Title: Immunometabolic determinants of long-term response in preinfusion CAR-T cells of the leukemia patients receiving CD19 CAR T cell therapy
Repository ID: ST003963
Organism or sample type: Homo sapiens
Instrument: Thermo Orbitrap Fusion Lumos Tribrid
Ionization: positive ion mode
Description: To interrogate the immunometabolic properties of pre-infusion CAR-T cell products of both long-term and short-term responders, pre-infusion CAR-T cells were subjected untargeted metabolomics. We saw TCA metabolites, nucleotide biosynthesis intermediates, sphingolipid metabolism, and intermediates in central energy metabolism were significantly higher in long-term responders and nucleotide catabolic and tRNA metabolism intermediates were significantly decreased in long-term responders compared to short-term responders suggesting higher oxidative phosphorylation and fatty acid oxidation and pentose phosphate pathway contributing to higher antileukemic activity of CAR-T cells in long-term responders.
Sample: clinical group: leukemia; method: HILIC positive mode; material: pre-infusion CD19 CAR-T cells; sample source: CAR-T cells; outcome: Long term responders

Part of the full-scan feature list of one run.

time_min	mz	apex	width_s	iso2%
11.39	198.0042	1.1e5	18	-
11.40	218.9843	5.6e5	50	-
11.40	253.9512	1.5e5	63	-
11.40	141.1022	1.0e5	123	-
11.42	173.9848	3.1e5	46	-
11.42	160.1161	1.9e5	106	-
11.42	199.0391	1.4e5	36	-
11.42	201.0265	9.9e4	32	-
11.43	96.0443	6.1e5	8	-
11.43	195.9683	2.1e5	49	-
11.43	139.0179	1.2e5	13	-
11.43	351.9194	1.0e5	32	-
11.44	74.0964	7.9e5	5	-
11.44	113.0709	4.9e5	18	-
11.44	100.0757	3.7e5	240	-
11.44	297.9913	3.6e5	32	-
11.44	217.1048	1.8e5	14	-
11.44	215.1391	1.5e5	119	-
11.44	149.0710	1.2e5	79	-
11.44	175.1077	9.7e4	125	-
11.44	354.9402	9.4e4	18	-
11.45	234.9567	1.6e5	68	-
11.45	153.9790	1.5e5	36	-
11.46	262.9816	2.3e5	36	-
11.46	173.0921	1.2e5	111	-
11.46	89.0709	1.0e5	83	-
11.47	313.9637	1.9e5	31	-
11.47	167.0815	1.2e5	104	-
11.47	113.9636	1.0e5	39	-
11.47	199.9990	1.8e5	68	-
11.48	114.1106	1.8e5	106	-
11.48	137.0709	1.7e5	47	-
11.48	158.9964	9.8e4	37	-
11.49	74.0964	7.1e5	3	-
11.49	145.1336	6.0e5	105	-
11.49	127.0866	5.0e5	12	-
11.49	132.1212	2.2e5	70	-
11.50	90.0913	6.5e5	4	-
11.50	180.9785	5.8e5	40	-
11.50	74.0600	1.3e5	81	-
11.50	98.0712	1.1e5	4	-
11.52	87.0916	9.1e5	6	-
11.53	74.0964	7.2e5	5	-
11.53	104.0706	4.0e5	50	-
11.54	199.1693	1.2e5	129	-
11.54	90.0913	6.0e5	7	-
11.54	151.0965	2.5e5	85	-
11.56	195.0055	9.7e4	40	-
11.57	127.0866	4.8e5	12	-
11.57	187.1078	2.9e5	151	-
11.57	196.9509	2.0e5	46	-
11.57	156.9777	1.1e5	38	-
11.57	153.0659	1.1e5	55	-
11.57	178.0724	1.0e5	90	-
11.58	482.4050	1.1e5	7	-
11.59	131.0815	1.5e5	103	-
11.59	438.3790	1.5e5	7	-
11.60	274.2742	4.6e5	11	-
11.60	200.2009	1.9e5	16	-
11.62	352.3211	2.1e5	7	-
11.62	684.2022	1.1e5	8	-
11.63	266.1729	1.3e5	98	-
11.63	214.2529	1.1e5	13	-
11.64	150.0914	1.5e5	43	-
11.64	256.3000	1.5e5	6	-
11.64	149.0234	1.1e5	11	-
11.64	290.2692	1.3e5	8	-
11.64	192.1020	1.2e5	22	-
11.64	200.2373	1.1e5	5	-
11.65	87.0917	6.8e5	7	-
11.65	371.3156	1.1e5	57	-
11.65	246.2429	9.5e4	10	-
11.66	391.2844	1.7e5	8	-
11.66	116.1069	1.1e5	58	-
11.67	187.2250	8.2e5	18	-
11.68	111.0552	3.8e5	29	-
11.68	142.1590	1.4e5	13	-
11.70	131.1623	2.0e5	33	-
11.75	74.0964	7.0e5	2	-
11.77	172.9563	9.9e4	33	-
11.81	262.9070	2.8e5	31	-
11.83	142.9481	6.2e5	44	-
11.84	74.0964	7.4e5	14	-
11.85	537.5354	9.6e4	16	-
11.86	680.4799	2.6e5	10	13
11.87	663.4537	9.2e5	11	12
11.89	83.0603	5.0e5	6	-
11.89	236.9983	1.9e5	48	-
11.91	100.0756	2.8e5	6	-
11.93	164.9300	2.3e5	36	-
11.96	123.0804	3.1e5	60	-
12.04	83.0603	5.0e5	5	-
12.04	241.0234	1.6e5	46	-
12.07	83.0603	4.7e5	2	-
12.09	74.0964	7.7e5	5	-
12.13	85.0760	3.7e5	2	-
12.13	124.0869	2.0e5	2	-
12.14	83.0603	5.4e5	10	-
12.16	130.1590	1.1e6	19	-
12.19	74.0964	7.6e5	4	-
12.21	131.1178	9.0e5	3	-
12.26	131.1178	8.7e5	4	-
12.27	74.0964	7.6e5	10	-
12.31	162.9069	1.0e5	71	-
12.34	131.1178	7.5e5	3	-
12.34	83.0603	5.2e5	3	-
12.36	114.0913	2.7e5	186	-
12.39	85.0760	5.5e5	2	-
12.41	131.1178	8.1e5	11	-
12.44	107.9668	1.2e5	73	-
12.44	74.0964	7.8e5	11	-
12.46	124.0869	8.4e5	3	-
12.46	98.0712	6.6e5	4	-
12.52	83.0603	6.1e5	11	-
12.58	83.0603	5.4e5	4	-
12.59	124.0869	1.0e6	3	-
12.59	131.1178	7.1e5	4	-
12.59	98.0712	6.0e5	3	-
12.60	123.0553	8.8e5	17	-
12.63	74.0964	7.0e5	3	-
12.66	83.0603	6.1e5	6	-
12.66	100.0756	3.9e5	42	-
12.68	131.1178	7.1e5	3	-
12.70	124.0869	6.3e5	3	-
12.71	74.0964	7.6e5	5	-
12.75	131.1178	7.6e5	4	-
12.78	74.0964	7.1e5	5	-
12.83	83.0603	7.0e5	10	-
12.86	74.0964	7.8e5	6	-
12.88	123.0553	8.5e5	12	-
12.88	83.0603	8.0e5	5	-
12.88	112.0868	1.6e5	5	-
12.91	131.1178	7.4e5	9	-
12.95	399.1994	9.4e4	75	-
12.98	98.0712	7.2e5	4	-
13.00	74.0964	7.9e5	5	-
13.05	239.1061	1.3e5	21	-
13.08	74.0964	8.9e5	4	-
13.12	83.0603	8.4e5	18	-
13.13	123.0553	8.2e5	8	-
13.14	74.0964	9.1e5	5	-
13.14	149.0822	1.1e5	12	-
13.16	98.0712	1.1e6	5	-
13.16	126.1025	1.4e5	4	-
13.19	123.0553	7.9e5	2	-
13.19	403.1940	9.6e4	76	-
13.24	343.1735	9.9e4	97	-
13.25	98.0712	1.0e6	2	-
13.25	140.0818	3.5e5	4	-
13.25	112.0869	2.7e5	4	-
13.26	178.2827	1.0e5	13	-
13.26	128.0818	9.4e4	37	-
13.26	341.1577	1.2e5	175	-
13.28	86.0793	1.2e5	14	-
13.29	311.1476	9.6e4	80	-
13.33	178.2853	1.2e5	11	-
13.34	124.0523	9.6e5	9	-
13.34	123.0553	8.8e5	11	-
13.35	74.0964	9.8e5	9	-
13.36	83.0603	1.1e6	18	-
13.36	110.0712	3.6e5	9	-
13.37	99.0552	6.2e5	28	-
13.37	140.0818	3.5e5	8	-
13.41	369.1892	9.8e4	109	-
13.42	124.0523	9.1e5	5	-
13.44	178.9863	9.8e4	57	-
13.45	178.2842	1.4e5	9	-
13.45	213.1121	1.1e5	67	-
13.46	98.0712	8.3e5	3	-
13.50	268.1041	4.7e5	136	-
13.50	124.0523	9.8e5	5	-
13.55	83.0603	9.7e5	2	-
13.55	149.0822	1.6e5	7	-
13.55	101.0345	1.0e5	4	-
13.56	124.0523	9.5e5	6	-
13.56	351.1790	9.3e4	13	-
13.58	83.0603	1.1e6	4	-
13.58	140.0818	4.3e5	2	-
13.58	163.0978	2.3e5	6	-
13.58	126.1025	2.0e5	4	-
13.64	124.0523	9.2e5	6	-
13.67	310.1148	3.4e5	132	-
13.68	81.0447	8.8e5	21	-
13.68	92.0368	2.4e5	166	-
13.68	100.0393	1.1e5	42	-
13.70	142.0975	1.0e5	13	-
13.71	171.1491	4.4e5	457	-
13.73	138.1024	1.3e5	9	-
13.73	178.1088	1.2e5	10	-
13.73	165.1133	1.2e5	19	-
13.74	124.0523	8.7e5	14	-
13.74	159.1167	9.6e4	75	-
13.74	113.1072	8.8e5	4	-
13.74	192.1244	1.1e5	12	-
13.74	204.1241	1.0e5	5	-
13.74	134.0713	1.0e5	10	-
13.74	229.1192	9.5e4	5	-
13.76	126.1025	2.4e5	12	-
13.76	176.0931	1.4e5	9	-
13.76	167.0928	1.1e5	14	-
13.76	99.0746	9.4e4	9	-
13.78	154.0724	9.5e4	68	-
13.80	153.1135	1.7e5	13	-
13.80	165.0771	1.3e5	7	-
13.83	113.1072	9.3e5	4	-
13.83	285.1697	9.5e4	120	-
13.95	367.2110	9.4e4	23	-
13.98	122.0713	6.3e5	3	-
13.98	140.0818	5.8e5	6	-
13.98	163.0978	5.7e5	3	-
13.98	136.0869	2.8e5	3	-
13.98	149.0822	2.6e5	9	-
13.98	137.0821	2.4e5	3	-
13.98	178.1088	2.3e5	2	-
13.98	190.1088	2.1e5	3	-
13.98	161.0821	2.1e5	5	-
13.98	165.1133	1.9e5	6	-
13.98	179.0928	1.9e5	21	-
13.98	138.1025	1.9e5	16	-
13.98	176.0931	1.8e5	7	-
13.98	85.0396	1.6e5	6	-
13.98	152.0819	1.3e5	21	-
13.98	216.1234	1.0e5	49	-
13.98	188.0928	1.0e5	15	-
13.98	235.1329	9.6e4	47	-
13.99	110.0712	5.7e5	6	-
13.99	135.0665	1.0e5	26	-
14.03	178.2838	1.3e5	6	-
14.03	299.1487	9.5e4	89	-
14.04	378.2123	1.1e5	82	-
14.04	237.1850	9.8e4	108	-
14.05	113.1072	9.6e5	21	-
14.08	295.1534	9.4e4	55	-
14.14	112.0869	4.2e5	19	-
14.14	84.0556	1.2e5	11	-
14.14	76.0393	1.0e5	14	-
14.14	182.0925	9.7e4	36	-
14.16	97.0647	5.1e5	84	-
14.18	163.0977	3.7e5	9	-
14.20	309.2061	1.1e5	48	-
14.20	468.3893	9.7e4	10	-
14.20	351.2165	9.7e4	59	-
14.21	684.2021	1.2e5	55	-
14.22	325.1638	1.0e5	136	-
14.24	124.0523	8.5e5	53	-
14.25	171.1015	1.0e5	102	-
14.27	110.0712	6.5e5	10	-
14.27	140.0818	6.0e5	10	-
14.27	101.0345	2.2e5	10	-
14.28	149.0822	2.2e5	10	-
14.29	230.0039	1.0e5	22	-
14.31	217.1197	9.5e4	8	-
14.32	282.2217	1.1e5	154	-
14.34	124.0842	1.9e5	21	-
14.34	96.0556	1.6e5	33	-
14.34	179.0928	1.3e5	9	-
14.34	300.2019	9.7e4	78	-
14.34	410.2385	9.6e4	73	-
14.34	76.0393	9.5e4	9	-
14.36	97.0760	8.6e5	8	-
14.36	176.0931	1.3e5	21	-
14.36	142.0975	1.3e5	41	-
14.36	337.3296	1.1e5	72	-
14.37	113.1072	9.2e5	11	-
14.37	186.2119	1.0e5	5	-
14.40	181.0860	1.2e5	26	-
14.40	154.0863	1.0e5	85	-
14.40	482.4050	9.7e4	110	-
14.41	100.0393	9.8e4	5	-
14.42	364.1964	1.0e5	3	-
14.44	113.1072	1.0e6	7	-
14.44	290.2691	1.1e5	96	-
14.46	86.0793	1.4e5	10	-
14.48	97.0760	7.8e5	13	-
14.48	192.1244	1.9e5	5	-
14.48	178.1088	1.6e5	16	-
14.48	217.1194	1.1e5	5	-
14.49	415.2115	9.8e4	97	-
14.49	380.2642	9.7e4	73	-
14.49	178.9863	9.5e4	3	-
14.49	295.1535	9.3e4	36	-
14.50	143.1179	9.3e4	14	-
14.52	228.2323	4.7e5	135	-
14.52	256.1544	1.1e5	35	-
14.52	367.2110	1.1e5	23	-
14.53	113.1072	1.0e6	9	-
14.53	235.1693	9.4e4	14	-
14.53	344.2278	9.4e4	28	-
14.54	112.0869	3.7e5	4	-
14.54	134.0712	1.2e5	17	-
14.54	161.0821	1.1e5	4	-
14.56	352.1968	1.0e5	15	-
14.57	114.0913	7.5e5	101	-
14.57	383.2055	9.3e4	5	-
14.58	124.0757	3.0e5	105	-
14.59	178.2829	1.9e5	3	-
14.64	408.2229	1.1e5	81	-
14.64	350.2174	1.0e5	26	-
14.65	186.2315	1.0e5	5	-
14.66	167.1066	2.0e5	129	-
14.66	307.1904	9.6e4	38	-
14.67	114.0913	7.1e5	10	-
14.67	163.0978	3.0e5	3	-
14.67	190.1087	1.5e5	9	-
14.67	161.0821	1.2e5	5	-
14.67	418.2438	9.5e4	12	-
14.68	113.1072	9.3e5	4	-
14.70	186.2119	1.0e5	15	-
14.74	110.0712	8.5e5	4	-
14.74	122.0713	6.0e5	15	-
14.74	165.1133	1.7e5	34	-
14.74	76.0393	1.6e5	14	-
14.74	119.0815	1.4e5	11	-
14.74	109.1011	3.1e5	129	-
14.74	355.1742	9.8e4	36	-
14.74	537.5353	9.6e4	102	-
14.75	176.0931	1.0e5	8	-
14.77	279.1589	9.6e4	114	-
14.78	370.3316	9.5e4	14	-
14.79	153.0910	2.1e5	127	-
14.79	175.1118	9.6e4	107	-
14.79	136.0756	9.6e4	20	-
14.81	95.0855	3.5e5	130	-
14.81	178.9863	9.9e4	17	-
14.81	113.1072	1.0e6	10	-
14.81	203.2198	7.9e5	77	-
14.82	123.0998	6.7e5	74	-
14.82	179.0928	1.9e5	13	-
14.82	96.0681	1.1e5	11	-
14.82	399.1995	1.0e5	48	-
14.82	269.2111	9.5e4	144	-
14.83	107.0855	2.2e5	119	-
14.83	114.0549	1.1e5	16	-
14.83	353.1953	1.0e5	10	-
14.84	126.1025	2.9e5	8	-
14.84	138.1025	1.9e5	10	-
14.84	192.1244	1.2e5	14	-
14.84	165.0770	1.1e5	14	-
14.86	234.1489	9.9e4	92	-
14.88	114.1106	1.0e5	23	-
14.89	295.1534	9.5e4	7	-
14.90	217.1196	1.1e5	7	-
14.90	216.1594	9.6e4	65	-
14.91	189.1234	1.4e5	15	-
14.91	188.2284	1.1e5	71	-
14.94	195.1227	1.1e6	123	-
14.97	138.0913	7.5e5	97	-
14.97	114.0913	7.3e5	13	-
